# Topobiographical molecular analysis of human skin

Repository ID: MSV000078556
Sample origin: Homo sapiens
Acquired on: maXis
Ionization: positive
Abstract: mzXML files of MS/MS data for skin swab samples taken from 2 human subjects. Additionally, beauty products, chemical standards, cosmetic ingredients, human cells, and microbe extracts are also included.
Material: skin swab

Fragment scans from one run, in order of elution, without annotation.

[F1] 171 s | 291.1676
strong (>30%): 139.0505 162.0211 253.1425
medium (5-30%): 107.0862 109.1046 116.0173 117.0688 121.0403 132.0613 139.0746 144.0105 187.0792 196.0912 202.1126 209.1106 211.1311 217.1257 231.1150 235.1313 240.9270 248.1147 254.1463 258.1789 260.1194 274.1180 282.1272 289.1706 289.2242

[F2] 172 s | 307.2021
strong (>30%): 162.0215
medium (5-30%): 116.0167 144.0107 163.0239 187.1158 290.1405
weak (<5%): 111.1153 164.0183

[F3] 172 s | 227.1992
strong (>30%): 151.1118 209.1528 213.1752 225.1089
medium (5-30%): 99.0809 100.1122 105.0722 114.0904 127.1123 140.0355 142.1373 145.0965 152.0781 154.1266 155.1113 161.1309 172.1607 189.1216 198.1792 207.0686 207.1353 208.0698 209.1173 210.1546 211.1302 219.1053 221.1790 225.1515

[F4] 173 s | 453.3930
strong (>30%): 100.1103 103.0392 105.0315 107.0492 111.0455 120.0809 127.0388 143.0490 145.0487 149.0918 151.0404 170.0750 181.0466 182.1533 187.0587 199.0732 209.0804 209.1691 227.0857 239.0880 271.0781 289.0925 300.1352 346.0830 435.3309 436.3296
medium (5-30%): 126.0962 170.0491

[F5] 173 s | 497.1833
strong (>30%): 181.0499
medium (5-30%): 140.0467 153.0548 182.0526 199.0597 325.0902 337.1058 343.1015 344.1039 495.1790
weak (<5%): 108.0171 326.0908

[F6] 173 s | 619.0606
strong (>30%): 118.0870 161.1262 162.0212 186.1232 189.0946 205.1172 217.0765 270.1451 336.2415 337.1038 338.1107 359.1569 365.1330 373.7098 377.0623 433.2582 440.2635 444.1895 514.6235 514.9771 539.8220 549.2819 550.7600 565.5320 583.3101 584.2036 587.3168 590.3273

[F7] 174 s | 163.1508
strong (>30%): 105.0341 107.0699
medium (5-30%): 89.0573 101.0938 102.0952 104.0598 105.0641 106.0375 106.9679 108.0737 110.0444 115.0417 119.0683 123.0732 125.0780 128.0573 132.0545 137.0589 138.0452 145.0175 147.1176 152.0684
weak (<5%): 100.9942

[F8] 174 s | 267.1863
strong (>30%): 182.1087 184.1082 249.1457 265.1410
medium (5-30%): 101.0938 105.0702 106.0753 119.0466 123.0770 129.0694 141.0868 147.1207 156.0636 163.1337 167.1089 173.0855 189.1299 191.1053 201.0839 204.0693 207.1222 218.0912 220.9899 222.1145 229.1052 247.0781 249.1139 251.1556

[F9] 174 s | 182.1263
strong (>30%): 163.1327
medium (5-30%): 107.0700 154.0751 164.1361

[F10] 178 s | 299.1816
strong (>30%): 107.0849 111.0442 129.0546 135.0798 147.0620
medium (5-30%): 97.0667 103.0410 105.0701 119.0862 133.0662 133.1029 136.0836 143.1108 160.0729 165.0746 170.1501 179.0766 183.1022 191.0816 195.1263 205.0901 212.0992 229.0811 233.1038 245.0725 257.0968 258.2534 281.0856

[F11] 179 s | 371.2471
strong (>30%): 133.1004 137.0953 191.1431 209.1533
medium (5-30%): 91.0542 105.0680 107.0497 107.0864 115.0527 117.0685 122.0728 134.1027 135.0793 138.1019 149.1320 173.1325 192.1463 210.1578 369.2218
weak (<5%): 103.0527 109.0642 109.1009 118.0750 121.0997 131.0856 147.1111 163.1525

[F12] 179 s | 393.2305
strong (>30%): 133.0822 133.1029 137.0634 149.0190 154.9652 163.0193 164.0770 167.1396 169.1065 196.0383 199.1319 209.1617 218.0236 226.0847 233.0796 235.0566 244.0478 248.1711 256.8239 261.0405 263.0810 275.1488 279.0605 313.6686 315.1216 347.0117 390.2463 391.1840

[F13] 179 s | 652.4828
strong (>30%): 337.1025 338.1062 635.3856 636.3890
medium (5-30%): 105.0673 110.0697 125.0579 151.0383 177.1125 223.1159 265.1691 285.1390 307.1517 308.1441 309.1631 309.1945 310.1948 355.1775 362.1394 369.2217 390.7216 393.1822 485.2912 493.1627 530.8835 592.7833 620.9091 643.5592

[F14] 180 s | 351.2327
strong (>30%): 130.0495 137.1307 162.0223 179.0470 187.1156 316.1584 333.1830 334.1662
medium (5-30%): 95.0845 99.0452 111.1178 116.0143 125.0979 145.0614 153.1233 155.1417 169.0599 177.0318 180.0536 185.1111 205.0609 205.1251 213.1280 230.1579 272.1109 315.1837 317.1621 335.1665

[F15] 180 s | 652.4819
strong (>30%): 337.1037
medium (5-30%): 96.0839 133.0478 221.1471 236.1307 298.1748 307.1563 309.1653 310.0667 313.1657 338.1073 351.1957 353.1983 365.1453 365.1738 371.1272 419.1631 424.7009 456.7722 467.6589 490.2968 502.2151 557.1327 580.5804 592.2991 593.3399 635.3772 650.3571

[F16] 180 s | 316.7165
strong (>30%): 149.0598
medium (5-30%): 105.0328 109.0651 150.0626 244.1626 281.1730 298.1601 299.1502 301.1637 307.6718 315.1918
weak (<5%): 97.0608 100.0490 141.0489 148.0715 177.1131 192.1466 195.0929 199.1347 209.0783 227.1021 228.1400 244.1189 262.1917 283.1520 295.1100 300.1466 308.6714

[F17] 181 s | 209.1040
strong (>30%): 149.0589 177.0547 191.0701
medium (5-30%): 91.0524 103.0546 105.0323 107.0485 117.0319 118.0410 121.0647 123.0463 131.0488 134.0351 135.0424 145.0290 150.0632 153.0548 159.0424 164.0490 178.0559 181.0861 192.0732
weak (<5%): 147.0399 148.0490 154.0564 163.0748 173.0609 207.1410

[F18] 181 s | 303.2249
strong (>30%): 129.0656 130.0488 139.1120 147.0755 267.1612 268.1535 285.1790
medium (5-30%): 101.0765 111.1164 121.1010 137.0611 139.9010 140.1131 148.0803 156.1350 171.0538 184.0932 185.1540 202.1226 209.1164 224.0713 233.1455 239.1753 240.1559 240.1764 249.1458 250.1482 256.1775

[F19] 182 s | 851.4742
strong (>30%): 271.1656
medium (5-30%): 125.0959 129.0669 130.0492 147.0754 254.1393 272.1705 579.2725
weak (<5%): 97.1020 101.0722 133.0990 265.1218 269.1518 273.1664

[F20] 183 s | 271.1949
strong (>30%): 125.0960 129.0654 130.0499 147.0759
medium (5-30%): 97.1032 101.0706 142.1217 172.0634 173.0700 208.1316 226.1461 253.1527 254.1393 269.1378
weak (<5%): 102.0555 132.0544 143.1256 225.1607 245.0614 254.0975

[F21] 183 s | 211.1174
strong (>30%): 105.0324 133.1012 137.0969 149.0594 193.1207
medium (5-30%): 91.0533 98.9642 105.0702 107.0481 112.0714 119.0184 119.0856 120.0879 121.0581 125.0557 125.0957 141.0679 149.1307 151.1063 157.0960 165.0927 167.1062 167.1293 168.0714 177.0529 185.1616 191.1419 197.1422

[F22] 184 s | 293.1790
strong (>30%): 91.0533 105.0682 124.0439 144.0064 145.0633 146.0103 147.1222 149.1368 153.0190 159.1210 162.0211 162.1050 180.0971 197.0194 205.1243 221.2145 222.1559 224.1577 225.0933 234.1370 249.1439 251.0358 269.0462 270.1515 274.1562 277.1119 291.1199 291.2023

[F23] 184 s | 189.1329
strong (>30%): 125.0960 171.1014
medium (5-30%): 97.1004 107.0847 133.1013 143.1049 153.0913
weak (<5%): 98.1058 126.1005 135.0791 159.0707

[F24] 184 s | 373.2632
strong (>30%): 193.1581 211.1692
medium (5-30%): 107.0852 109.1006 119.0853 133.1013 135.1164 137.0959 149.1316 151.1093 175.1471 185.1112 191.1425 194.1627 212.1729
weak (<5%): 93.0692 95.0857 109.0633 110.1026 136.1171 151.1477 176.1538

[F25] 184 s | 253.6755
strong (>30%): 162.0216 169.1220 202.1338 245.1316 251.1639 252.1642
medium (5-30%): 103.0340 107.0851 116.0158 130.9805 144.0072 166.1284 187.1064 197.0416 211.0579 211.0959 211.1648 215.0569 218.0147 223.0753 236.1277 237.2103 238.2312 239.1527 246.1269 251.0924 251.1239 252.1241

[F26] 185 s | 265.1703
strong (>30%): 102.0468 115.0548 173.0587 190.0617 203.0667 205.0856 209.1161 217.0843 249.1467
medium (5-30%): 116.0611 117.0678 131.0494 137.0936 155.1070 167.1076 174.0624 175.0737 185.1146 189.1270 191.1083 206.0905 207.0986 210.1181 231.1499 231.8638 235.0968 247.0988 263.1222

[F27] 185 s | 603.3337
strong (>30%): 123.1156 135.0943 181.0494 183.1488 185.0843 210.1260 211.0963 229.1712 235.0941 245.0759 255.0803 265.1106 295.1374 305.1343 307.1507 309.1616 314.1622 340.1937 343.1816 347.1648 363.2184 365.1307 369.1306 415.1694 417.1297 418.9189 511.7413 546.2289

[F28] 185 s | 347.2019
strong (>30%): 123.1169 162.0219 169.1211 179.0484
medium (5-30%): 105.0680 107.0871 109.1006 133.1013 137.0564 151.0524 151.1103 152.1099 163.0246 164.0795 170.1258 180.0486 181.0431 185.1151 244.1386 254.1190 329.1513 330.1360
weak (<5%): 91.0533 116.0172 144.0089 293.1664 312.1391 312.1653

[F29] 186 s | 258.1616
strong (>30%): 111.0806
medium (5-30%): 91.0514 97.0843 109.0651 112.0821 116.0585 119.0877 123.0833 128.1044 130.0497 148.0561 149.9646 155.1090 157.1059 181.1203 188.8427 192.0804 193.1648 202.0790 205.0757 207.1367 211.0810 215.0219 215.0918 223.1040 225.1477 235.1144 239.1250

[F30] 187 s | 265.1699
strong (>30%): 207.1385 209.1167 229.1396 231.1362 249.1455 263.1264
medium (5-30%): 107.0496 109.0996 115.0523 123.0274 130.0492 133.0501 144.0151 144.9599 149.0929 155.1063 160.0553 165.0922 167.1041 172.0355 173.0580 191.1064 198.1316 203.9073 210.1216 211.0828 224.1278 245.0053

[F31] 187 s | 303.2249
strong (>30%): 130.0494 139.1113 147.0760 285.1800
medium (5-30%): 129.0656 131.0530 156.1386 174.1484 209.1139 240.1593 267.1589 268.1528 269.1559
weak (<5%): 97.0642 101.0696 102.0578 111.1174 121.1007 133.1021 138.1268 173.0618 207.1382 231.1357 249.1483 251.1667 286.1810 301.1016

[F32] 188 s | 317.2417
strong (>30%): 130.0495 147.0762 149.0592 299.1939
medium (5-30%): 88.0226 97.0647 99.0532 105.0337 106.0352 107.0506 107.0830 129.0644 131.0492 135.1174 139.1099 150.0634 152.0622 153.1265 170.1531 222.1370 222.9921 263.1565 279.1388 281.1761 282.1696 283.0953 300.1997 301.2148

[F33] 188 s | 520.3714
strong (>30%): 147.0999 235.0995 485.2776
medium (5-30%): 103.0766 130.0499 147.0481 148.0463 149.0626 163.0801 179.0716 191.0715 191.1034 224.0771 235.1584 236.1581 267.1233 275.7286 279.1256 279.1783 307.1497 335.0791 367.2272 467.2874 486.2781 487.2419 487.2815 503.2860 504.2905

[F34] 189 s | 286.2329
strong (>30%): 227.1279
medium (5-30%): 125.0985 143.0515 173.1281 187.0736 191.1061 228.1294 233.1894 251.1245 251.2027 252.1550 269.1372 269.2062 276.1281
weak (<5%): 110.0702 123.0780 127.0422 129.1144 143.1062 144.0988 145.0532 162.0585 185.1073 197.1448 231.1437 253.1435 273.0773 284.1654

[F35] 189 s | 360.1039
strong (>30%): 163.0744 342.0537
medium (5-30%): 105.0341 140.0495 160.0216 195.0503 208.0638 211.0314 221.1523 239.0277 239.1663 241.0419 242.0538 246.0796 267.0212 285.0306 296.0432 314.0606 327.2137 329.0994 343.0547 344.0482
weak (<5%): 127.0803 188.0155 193.0477 197.0610 271.1521 317.1444

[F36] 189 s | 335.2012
strong (>30%): 139.1098 162.0216 242.1186 283.1523 333.2450
medium (5-30%): 105.0325 111.1164 125.0511 130.0741 135.1179 140.1139 145.1059 149.0596 151.0499 151.0676 163.0199 172.1371 197.1225 199.0729 202.1140 244.1089 256.1684 276.0786 301.1649 315.1813 317.1433 318.1386 332.2353

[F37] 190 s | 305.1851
strong (>30%): 121.0394 139.0495 162.0210 185.1102 207.1238 245.1341 259.1305
medium (5-30%): 91.0522 116.0143 144.0103 145.0588 145.0979 155.0720 159.1155 163.0277 163.1104 171.1004 186.1180 216.1279 224.1068 227.0835 237.1246 246.1316 254.1348 285.2014 287.1530 288.1361 303.1843

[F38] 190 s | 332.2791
strong (>30%): 149.0590
medium (5-30%): 99.0432 99.0768 105.0350 107.0356 107.0912 130.0491 135.1174 150.0629 153.1284 162.0180 167.1112 171.1360 172.1397 173.0251 187.0301 187.0764 213.1028 219.0285 219.0980 221.0487 225.1856 227.0877 242.1216 255.1584 273.1774 297.1627 315.1319

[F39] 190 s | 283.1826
strong (>30%): 153.0691 205.1164 209.1155 225.0933 227.1192 253.0868
medium (5-30%): 121.0271 128.0606 138.1221 141.0890 145.0676 145.1025 149.0480 151.0451 158.0442 158.0767 173.1376 181.1214 182.0806 192.0776 195.1733 200.0728 213.0787 219.0462 219.1698 247.0415 262.1594 281.1852

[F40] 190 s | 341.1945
strong (>30%): 105.0327 163.0748 181.0491
medium (5-30%): 97.0662 98.9779 117.0570 130.0514 138.0730 143.1059 164.0779 165.1253 171.0667 173.1376 182.0550 185.1127 226.0905 242.1635 252.1551 256.1554 257.1534 268.1714 279.1607 287.1618 307.1746 316.1456 330.6646 339.1093 339.1789

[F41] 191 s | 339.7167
strong (>30%): 163.0750 181.0493 279.1601 337.1029 338.1083
medium (5-30%): 105.0327 105.0701 109.0638 110.0715 116.0149 121.0834 135.0817 141.0854 156.0766 162.0192 171.0770 183.1272 190.0878 199.0596 231.0440 264.0071 276.2173 293.1572 294.1631 321.1699 323.1922 337.1707 338.1591

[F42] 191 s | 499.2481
strong (>30%): 181.0470 337.1065 497.1744
medium (5-30%): 109.0235 109.1021 139.0396 144.0779 182.0464 199.0616 211.0751 241.1244 247.0759 298.0305 317.1645 321.0915 325.0839 326.0890 338.1075 339.1044 343.0988 414.1550 421.1925 424.2460 449.2987 461.2725 496.2445 497.2362 497.2740

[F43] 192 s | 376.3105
strong (>30%): 374.2520
medium (5-30%): 91.0533 95.0848 110.0703 119.0509 123.0031 130.0878 131.0670 145.0460 149.0611 162.0257 168.1048 171.1422 173.0697 184.0702 189.0669 190.0989 195.1393 221.0747 237.1033 243.1540 264.1333 288.2276 297.1597 307.0771 307.2026 341.1867 358.1776

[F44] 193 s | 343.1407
strong (>30%): 105.0333 163.0742 181.0486 325.0907
medium (5-30%): 107.0556 110.0350 123.0061 123.0428 125.0578 126.0626 127.0370 140.0462 149.0583 152.9816 155.0730 164.0789 182.0534 199.0579 220.9947 221.9898 230.0659 237.0788 265.0168 283.0276 283.0822 314.1340 325.2032 326.0939

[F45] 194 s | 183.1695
strong (>30%): 153.0541 156.1382 181.0492
medium (5-30%): 123.0064 125.0591 138.0323 139.0349 139.1089 154.0595 157.1404 171.0625
weak (<5%): 97.0608 105.0416 109.0215 111.0495 124.0793 125.0223 137.0192 142.0258 144.0255 145.0173 147.0789 180.9331

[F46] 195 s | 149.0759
strong (>30%): 105.0333
medium (5-30%): 105.0661 106.0366 107.0480 137.0541
weak (<5%): 121.0243 131.0738 132.0041 133.0662

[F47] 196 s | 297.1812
strong (>30%): 223.0725 237.0931 279.1360
medium (5-30%): 107.0459 116.0154 133.0640 145.0653 151.0391 162.0204 175.1097 177.0875 179.0471 181.1165 189.0697 193.1220 197.0629 199.0796 201.1614 211.0737 213.0952 224.0771 238.0932 251.1056 257.2480 261.1229 261.1839 280.1407 282.1847

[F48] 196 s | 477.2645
strong (>30%): 279.1371 297.1488
medium (5-30%): 107.0482 151.0363 162.0257 168.0198 169.0618 204.0975 207.1108 211.0761 219.0823 223.0734 231.0744 233.0900 236.0849 237.0915 251.1071 265.1439 267.1556 280.1432 298.1511 299.1504 313.0940 316.1530 373.1042 405.1656 466.1812 475.2725

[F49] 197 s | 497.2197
strong (>30%): 151.0386 185.0796
medium (5-30%): 108.0212 119.0900 125.0589 127.0356 135.1083 139.0356 152.0438 154.0643 163.1158 169.0476 186.0860 191.1146 211.1108 267.1158 275.0913 279.1333 280.1488 289.1485 295.0773 297.1464 313.0897 314.0956 337.1028 402.1539 485.1730 495.2613

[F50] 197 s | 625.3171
strong (>30%): 181.0492 343.1025
medium (5-30%): 110.0307 111.0420 135.0852 151.0345 171.0668 173.1002 182.0493 185.0525 199.0589 235.1367 247.1361 265.1417 313.0859 321.1890 325.0935 325.1872 338.2092 344.1062 374.7211 394.0456 434.7531 456.1862 611.8480 622.1384 622.3368 622.5054

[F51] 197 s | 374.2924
strong (>30%): 91.0533 125.0579 143.0584 149.1283 153.1244 168.0353 169.1221 175.0791 183.1354 184.1647 186.0555 187.0330 199.1782 215.1211 217.0754 220.1054 234.1066 240.9178 243.0797 243.1448 259.1199 261.1221 297.1692 303.1807 311.1320 315.6936 357.1824 372.2396
